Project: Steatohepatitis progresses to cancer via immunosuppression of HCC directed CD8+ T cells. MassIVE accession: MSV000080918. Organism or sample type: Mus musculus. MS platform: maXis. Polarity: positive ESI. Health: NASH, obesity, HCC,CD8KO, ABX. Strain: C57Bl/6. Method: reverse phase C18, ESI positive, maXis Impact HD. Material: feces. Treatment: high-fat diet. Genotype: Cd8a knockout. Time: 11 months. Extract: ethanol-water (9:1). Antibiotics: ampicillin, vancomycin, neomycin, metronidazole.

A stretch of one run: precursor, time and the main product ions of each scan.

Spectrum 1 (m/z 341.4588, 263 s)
106.065 = 4661
107.059 = 1355
107.085 = 1274
114.037 = 5181
118.066 = 1593
131.078 = 1235
139.087 = 1873
146.060 = 1873
160.044 = 10000
174.060 = 2112
184.109 = 1753
213.065 = 1753
287.084 = 2112
291.178 = 1355
307.119 = 1593
324.134 = 2549
333.852 = 1873
336.124 = 1355

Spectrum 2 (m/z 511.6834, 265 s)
110.072 = 2010
126.021 = 3523
132.100 = 1464
136.079 = 1564
159.092 = 2432
160.044 = 10000
173.131 = 2507
174.057 = 2109
185.133 = 1290
213.123 = 4243
324.142 = 2109
333.093 = 2705
334.098 = 1613
355.265 = 1389
462.265 = 1787
478.257 = 2158
480.275 = 2456
494.264 = 1638

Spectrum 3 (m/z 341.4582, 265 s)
106.065 = 4529
114.039 = 1721
133.116 = 920
157.067 = 896
160.043 = 10000
165.106 = 802
174.070 = 944
189.071 = 1226
200.086 = 778
203.085 = 849
224.993 = 944
259.075 = 944
259.168 = 825
303.082 = 991
324.138 = 1675
324.164 = 825
333.127 = 1203
334.092 = 1321

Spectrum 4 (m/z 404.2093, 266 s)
107.084 = 1538
120.079 = 3718
123.084 = 2307
130.050 = 10000
161.099 = 1794
164.044 = 2788
205.161 = 1443
215.104 = 1089
219.088 = 1154
223.169 = 1987
229.156 = 1089
237.151 = 1538
242.130 = 1154
257.159 = 1956
308.165 = 1763
386.207 = 1122
402.688 = 1089
404.205 = 3044

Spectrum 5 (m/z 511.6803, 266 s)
110.075 = 1348
159.094 = 1616
160.042 = 10000
161.044 = 2156
191.087 = 1976
209.129 = 1647
213.125 = 6196
214.126 = 1797
259.065 = 2006
324.136 = 4221
333.092 = 1826
335.236 = 1556
432.171 = 1976
460.251 = 1766
462.256 = 1976
478.260 = 1616
494.255 = 2156
496.272 = 1946

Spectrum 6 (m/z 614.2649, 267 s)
120.080 = 1908
148.006 = 3354
208.066 = 2412
337.251 = 1470
359.235 = 1492
395.256 = 3618
462.265 = 5659
463.270 = 2346
464.269 = 1514
481.303 = 1622
484.247 = 5088
498.288 = 4846
500.220 = 2917
502.260 = 1360
520.273 = 10000
521.275 = 2040
536.242 = 2214
538.274 = 2742

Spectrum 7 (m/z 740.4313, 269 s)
143.115 = 1965
147.115 = 1995
171.115 = 7417
185.162 = 1907
187.088 = 1965
199.182 = 2610
245.185 = 1788
268.166 = 2258
270.183 = 6919
337.254 = 2288
383.266 = 2141
399.256 = 2874
462.272 = 2668
496.354 = 4136
567.392 = 2405
622.303 = 1907
738.524 = 3960
740.435 = 10000

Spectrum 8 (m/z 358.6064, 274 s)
86.091 = 1017
105.034 = 2422
114.037 = 1211
121.101 = 1404
128.061 = 1066
145.074 = 1041
160.042 = 10000
174.059 = 3560
192.916 = 1162
227.140 = 1211
265.254 = 1017
278.125 = 1138
280.107 = 1719
324.134 = 1283
330.105 = 1307
333.089 = 1381
341.247 = 1162
349.087 = 1017

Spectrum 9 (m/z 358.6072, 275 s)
105.033 = 1680
106.067 = 4316
116.069 = 879
149.135 = 1113
160.043 = 10000
173.068 = 977
174.058 = 918
175.091 = 879
178.062 = 1035
191.084 = 1426
206.027 = 840
267.118 = 879
269.126 = 1406
279.112 = 781
289.130 = 2266
324.138 = 1367
339.230 = 1016
349.080 = 938

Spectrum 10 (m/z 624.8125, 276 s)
159.091 = 1748
185.164 = 3074
191.079 = 1423
199.147 = 1456
213.165 = 1554
229.152 = 1619
247.112 = 10000
249.135 = 1877
277.124 = 1780
333.106 = 1489
462.270 = 5630
487.232 = 2201
540.628 = 2201
585.189 = 1392
619.726 = 1456
622.023 = 8706
622.310 = 1489
623.030 = 2588

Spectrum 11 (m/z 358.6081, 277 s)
105.033 = 2805
106.065 = 2915
114.039 = 2656
128.052 = 1403
160.043 = 10000
162.041 = 1844
173.071 = 2030
222.982 = 1882
225.981 = 1660
265.235 = 1550
269.296 = 1476
280.133 = 2435
288.141 = 1550
292.064 = 1882
307.116 = 2805
334.089 = 1512
348.404 = 1512
352.192 = 1587

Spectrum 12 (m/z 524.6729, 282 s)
106.067 = 1638
114.036 = 1010
120.082 = 461
146.060 = 726
160.042 = 10000
163.112 = 558
174.056 = 850
189.075 = 602
191.081 = 425
192.050 = 753
217.058 = 425
259.087 = 425
304.110 = 585
324.132 = 416
333.089 = 1027
350.120 = 1205
467.490 = 496
522.177 = 469

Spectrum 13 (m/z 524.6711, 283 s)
86.095 = 574
106.066 = 2986
114.038 = 1735
118.062 = 808
136.080 = 704
160.043 = 10000
161.047 = 1174
189.072 = 626
199.060 = 587
200.056 = 587
201.070 = 1199
259.075 = 952
279.109 = 704
333.093 = 3247
334.094 = 1538
350.116 = 991
462.267 = 782
524.673 = 1838

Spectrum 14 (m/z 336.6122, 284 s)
76.020 = 864
105.026 = 1005
106.065 = 1449
110.072 = 1215
114.036 = 2852
128.051 = 1472
143.085 = 888
160.043 = 10000
161.089 = 818
162.039 = 1168
174.059 = 888
189.069 = 1215
191.087 = 818
278.129 = 1729
281.222 = 1613
299.236 = 1986
317.241 = 1705
324.140 = 2546

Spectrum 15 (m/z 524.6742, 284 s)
106.064 = 1405
114.037 = 1456
158.060 = 431
160.044 = 10000
161.049 = 913
162.044 = 595
163.087 = 677
191.084 = 1302
213.070 = 769
229.055 = 472
259.078 = 667
304.112 = 1108
305.110 = 554
333.088 = 1395
350.109 = 698
463.261 = 441
522.174 = 1857
524.674 = 1272

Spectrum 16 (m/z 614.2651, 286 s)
86.094 = 1691
136.076 = 2654
148.005 = 4578
201.130 = 1516
229.156 = 1545
338.253 = 1575
377.230 = 1516
395.255 = 2798
462.264 = 6152
463.272 = 1749
480.288 = 1545
484.247 = 2186
498.278 = 1895
500.298 = 1808
502.269 = 1749
520.268 = 10000
523.248 = 1837
538.281 = 2886

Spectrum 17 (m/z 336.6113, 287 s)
86.099 = 1799
105.031 = 1674
106.066 = 3809
114.037 = 4016
142.030 = 1632
160.044 = 10000
162.041 = 1715
189.075 = 2343
204.928 = 1589
261.181 = 1925
281.216 = 2343
296.143 = 1715
298.822 = 1632
299.238 = 4602
313.097 = 1632
317.225 = 2260
324.136 = 6821
334.196 = 1674

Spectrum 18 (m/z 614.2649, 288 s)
136.076 = 3054
148.005 = 7070
161.095 = 3347
295.237 = 2761
337.256 = 3137
355.262 = 2468
395.257 = 3892
462.263 = 8408
481.281 = 2678
484.251 = 5396
485.252 = 2844
498.286 = 4937
499.286 = 3723
500.225 = 3516
502.256 = 5020
516.308 = 3850
520.266 = 10000
536.234 = 3472

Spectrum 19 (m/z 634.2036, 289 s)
136.078 = 1127
159.092 = 622
159.112 = 816
160.043 = 1114
227.152 = 622
303.125 = 609
462.268 = 609
480.247 = 660
500.213 = 2098
500.681 = 622
518.226 = 725
536.231 = 10000
537.236 = 4001
538.227 = 687
542.246 = 660
554.251 = 984
554.313 = 920
631.332 = 868

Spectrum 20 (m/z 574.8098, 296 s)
86.097 = 10000
120.080 = 2991
130.067 = 2820
132.102 = 5854
160.043 = 3291
217.125 = 2179
229.158 = 3376
235.116 = 2222
235.168 = 2350
236.068 = 2393
245.182 = 3333
400.155 = 2264
462.267 = 4744
478.240 = 2136
509.268 = 6880
509.760 = 2094
572.267 = 3333
573.288 = 2864

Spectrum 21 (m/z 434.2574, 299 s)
99.081 = 1968
160.043 = 2255
173.115 = 3770
198.121 = 1803
201.166 = 2050
227.183 = 1639
310.694 = 1516
331.174 = 2050
398.241 = 2213
399.327 = 5244
403.170 = 1558
414.306 = 4673
416.256 = 2910
417.339 = 4058
431.308 = 2131
432.329 = 2131
432.437 = 1476
434.257 = 10000

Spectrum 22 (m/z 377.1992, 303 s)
86.093 = 845
117.066 = 792
123.119 = 1461
133.101 = 986
135.115 = 968
196.123 = 951
201.126 = 828
277.127 = 845
277.214 = 3538
278.219 = 1197
283.091 = 898
295.232 = 1779
296.227 = 1021
359.189 = 10000
360.186 = 2659
361.199 = 1162
375.216 = 1760
375.246 = 828

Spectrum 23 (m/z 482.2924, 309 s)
133.098 = 1071
173.139 = 2239
208.064 = 1606
255.099 = 1192
279.233 = 1289
330.210 = 2457
337.261 = 1776
341.211 = 1265
347.231 = 1460
369.666 = 1095
457.417 = 1046
462.246 = 1727
463.274 = 1654
464.283 = 10000
464.958 = 1046
479.263 = 1801
480.273 = 1898
482.294 = 2482

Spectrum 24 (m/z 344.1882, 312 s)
81.069 = 3076
84.080 = 3295
86.095 = 3406
95.082 = 3515
106.065 = 3626
109.054 = 3626
110.071 = 3295
121.099 = 3076
133.101 = 3845
135.089 = 3406
147.118 = 3737
211.060 = 3406
223.168 = 5164
251.014 = 3515
255.137 = 10000
256.038 = 3515
259.039 = 3406
327.178 = 4614

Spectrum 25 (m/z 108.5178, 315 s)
87.005 = 3767
96.011 = 10000
97.955 = 1428

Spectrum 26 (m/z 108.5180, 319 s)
87.005 = 10000
95.014 = 2605
96.011 = 2017
99.933 = 2354

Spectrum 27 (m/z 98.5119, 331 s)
87.005 = 6924
88.952 = 1230
96.009 = 10000
97.009 = 4614

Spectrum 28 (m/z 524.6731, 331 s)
106.065 = 1198
114.037 = 1276
147.063 = 360
160.043 = 10000
161.043 = 694
201.064 = 1003
213.066 = 391
217.031 = 576
217.066 = 427
241.059 = 314
248.102 = 334
259.070 = 612
333.087 = 1836
411.287 = 751
429.302 = 514
438.179 = 391
440.118 = 350
524.673 = 2401

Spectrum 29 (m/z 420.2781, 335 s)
119.087 = 2185
120.080 = 2333
123.115 = 1593
125.139 = 1222
165.164 = 2148
175.147 = 1222
189.165 = 1963
197.085 = 3037
255.143 = 1260
263.238 = 1371
297.218 = 2593
313.218 = 1704
320.180 = 1519
321.255 = 1888
402.268 = 1444
403.262 = 2000
418.256 = 2296
420.280 = 10000

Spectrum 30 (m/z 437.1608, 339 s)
86.093 = 997
106.065 = 1151
107.090 = 895
114.035 = 1509
160.043 = 10000
170.061 = 895
192.115 = 2072
215.084 = 972
275.127 = 946
291.123 = 1305
333.089 = 1969
334.088 = 1023
335.111 = 921
348.127 = 870
388.164 = 1074
414.905 = 1202
435.234 = 895
437.160 = 1151

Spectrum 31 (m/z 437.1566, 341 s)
106.066 = 1875
131.053 = 1384
144.066 = 2098
147.089 = 1473
160.043 = 10000
163.087 = 1830
163.996 = 1562
172.023 = 1562
173.066 = 2098
175.090 = 3481
197.075 = 2142
220.126 = 1608
269.079 = 1562
345.100 = 1473
382.191 = 2812
383.209 = 1473
400.322 = 1608
419.253 = 1428

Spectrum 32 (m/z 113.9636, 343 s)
90.005 = 1953
97.970 = 1835
99.002 = 1953
102.028 = 2012
106.966 = 1538
108.013 = 1598
108.958 = 3372
111.994 = 2307
113.964 = 10000

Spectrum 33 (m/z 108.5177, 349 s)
85.006 = 3262
87.004 = 10000
96.010 = 2537
104.036 = 2391

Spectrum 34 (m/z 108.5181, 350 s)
87.003 = 10000
94.010 = 839
96.010 = 2117
99.949 = 1022

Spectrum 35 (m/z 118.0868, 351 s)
101.051 = 421
118.086 = 10000

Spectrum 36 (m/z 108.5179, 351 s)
87.002 = 10000
89.003 = 1880
90.950 = 1025
96.007 = 6836

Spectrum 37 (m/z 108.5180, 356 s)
87.004 = 10000
95.012 = 960
96.009 = 6758
98.008 = 1400

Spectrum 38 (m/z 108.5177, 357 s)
87.003 = 1584
96.012 = 6060
98.513 = 10000
108.518 = 606

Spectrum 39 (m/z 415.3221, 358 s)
135.117 = 2576
159.122 = 3306
160.043 = 3091
162.117 = 1931
175.140 = 1588
201.166 = 2274
216.186 = 1674
235.175 = 1631
280.691 = 1846
289.221 = 2318
384.095 = 2017
395.300 = 5752
396.290 = 1974
397.306 = 10000
398.317 = 3862
413.241 = 2318
413.314 = 5752
415.327 = 6865

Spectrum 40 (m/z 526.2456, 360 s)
120.078 = 2913
160.042 = 1990
174.067 = 3059
197.080 = 10000
203.112 = 1650
228.184 = 1650
239.103 = 2815
245.121 = 1699
276.127 = 2281
295.221 = 1990
357.217 = 1699
401.241 = 3447
402.249 = 1990
403.725 = 1796
482.731 = 1748
488.303 = 1796
495.178 = 1844
513.253 = 1796

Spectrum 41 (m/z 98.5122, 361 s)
86.007 = 3293
87.007 = 10000
88.009 = 6099
96.010 = 3171

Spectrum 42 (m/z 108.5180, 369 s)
79.019 = 2181
87.003 = 10000
90.943 = 1637
96.011 = 9819

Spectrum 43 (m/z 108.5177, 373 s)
82.063 = 1576
87.003 = 3904
96.008 = 10000
99.008 = 1165
101.122 = 1918
106.014 = 2123

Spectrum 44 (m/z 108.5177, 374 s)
87.004 = 3640
96.008 = 3418
97.514 = 882
98.512 = 10000

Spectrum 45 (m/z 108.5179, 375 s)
75.512 = 797
87.004 = 3289
89.507 = 1229
95.512 = 1295
96.009 = 1727
97.515 = 2391
98.512 = 10000
99.511 = 930
105.016 = 930
108.519 = 996

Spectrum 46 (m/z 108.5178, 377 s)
87.005 = 10000
87.061 = 1989
96.010 = 4329
99.948 = 2749

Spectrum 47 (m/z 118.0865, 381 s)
94.943 = 469
118.086 = 10000

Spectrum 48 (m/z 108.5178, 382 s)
87.004 = 8335
96.009 = 10000
97.010 = 2834
99.012 = 2834
100.012 = 2333

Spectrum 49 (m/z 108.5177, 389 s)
86.009 = 850
87.004 = 3298
92.274 = 1088
97.512 = 1599
98.513 = 10000
106.520 = 850

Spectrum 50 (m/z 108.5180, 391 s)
86.006 = 5000
87.003 = 10000
96.013 = 3679
99.948 = 1887
105.008 = 3491
107.013 = 3208

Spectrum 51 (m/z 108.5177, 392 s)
87.003 = 10000
89.936 = 3174
90.949 = 2595
95.008 = 3076
96.009 = 3943
107.010 = 2886

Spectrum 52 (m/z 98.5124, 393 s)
87.005 = 9370
88.002 = 3579
91.937 = 2947
96.008 = 10000
97.009 = 3579

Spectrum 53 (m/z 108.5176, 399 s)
86.001 = 1295
87.004 = 10000
96.010 = 6943
105.016 = 1348

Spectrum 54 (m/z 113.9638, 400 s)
90.948 = 6357
92.949 = 1262
100.944 = 1165
101.959 = 1165
108.011 = 1602
108.955 = 1019
110.014 = 1942
110.977 = 1990
113.965 = 10000

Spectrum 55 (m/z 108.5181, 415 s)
86.991 = 2700
87.007 = 10000
97.987 = 2500
99.023 = 2000
104.972 = 3601

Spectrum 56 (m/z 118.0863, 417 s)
116.972 = 419
117.078 = 1099
117.958 = 628
118.087 = 10000

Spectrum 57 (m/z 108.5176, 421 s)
86.007 = 4653
87.007 = 10000
90.985 = 3367
96.013 = 3862

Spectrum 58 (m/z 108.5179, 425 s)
96.009 = 2054
96.515 = 1678
97.513 = 727
98.512 = 10000
106.525 = 952

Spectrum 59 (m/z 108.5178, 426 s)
87.002 = 2377
96.011 = 3196
97.514 = 492
98.512 = 10000

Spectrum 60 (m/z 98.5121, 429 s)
74.937 = 3604
87.000 = 3140
95.016 = 2791
96.010 = 10000
97.006 = 4768

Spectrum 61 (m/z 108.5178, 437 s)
77.996 = 2159
87.005 = 7998
96.009 = 10000
96.963 = 2561
98.011 = 2240

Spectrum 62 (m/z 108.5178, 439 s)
82.995 = 1503
87.005 = 10000
94.012 = 1549
96.009 = 3240

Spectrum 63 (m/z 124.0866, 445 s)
83.060 = 486
115.964 = 1135
124.088 = 10000

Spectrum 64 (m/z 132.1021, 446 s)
74.935 = 410
86.096 = 10000
90.056 = 1401
113.966 = 431
132.104 = 9873

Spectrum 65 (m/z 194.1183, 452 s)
117.985 = 509
135.042 = 808
144.982 = 928
148.043 = 599
150.007 = 659
150.061 = 1257
151.034 = 1078
157.069 = 839
174.901 = 449
192.036 = 1078
194.120 = 10000

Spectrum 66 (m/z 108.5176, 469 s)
86.006 = 3721
86.027 = 2559
87.006 = 10000
96.010 = 9185
98.949 = 1976

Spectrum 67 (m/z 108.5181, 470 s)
86.007 = 1842
87.006 = 10000
102.955 = 2280

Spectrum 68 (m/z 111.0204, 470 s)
87.003 = 6562
88.005 = 7866
96.009 = 4739
97.011 = 10000
97.882 = 1250
98.006 = 2761
99.013 = 3594
100.009 = 1302
100.998 = 989
106.014 = 6616
107.016 = 1615
108.017 = 3645
109.020 = 3074
111.024 = 2917

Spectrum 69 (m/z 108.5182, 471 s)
78.000 = 5645
87.004 = 10000
96.011 = 7622
100.090 = 1089
105.017 = 2871

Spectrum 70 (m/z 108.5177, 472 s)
86.005 = 1417
86.506 = 804
87.006 = 2720
97.516 = 1265
98.512 = 10000
100.269 = 498
105.014 = 804
106.520 = 767

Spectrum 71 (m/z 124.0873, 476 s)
84.961 = 983
124.087 = 10000

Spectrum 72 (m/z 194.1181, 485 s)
127.984 = 828
128.985 = 858
129.956 = 947
135.045 = 473
145.026 = 1006
148.947 = 651
162.973 = 977
177.022 = 799
179.099 = 651
182.114 = 947
189.042 = 621
190.903 = 828
194.115 = 10000

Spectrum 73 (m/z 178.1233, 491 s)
119.052 = 938
125.018 = 938
126.972 = 764
159.047 = 729
178.120 = 10000

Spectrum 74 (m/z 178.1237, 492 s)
119.049 = 2413
120.052 = 958
138.986 = 843
153.936 = 804
153.958 = 766
155.926 = 498
178.125 = 10000
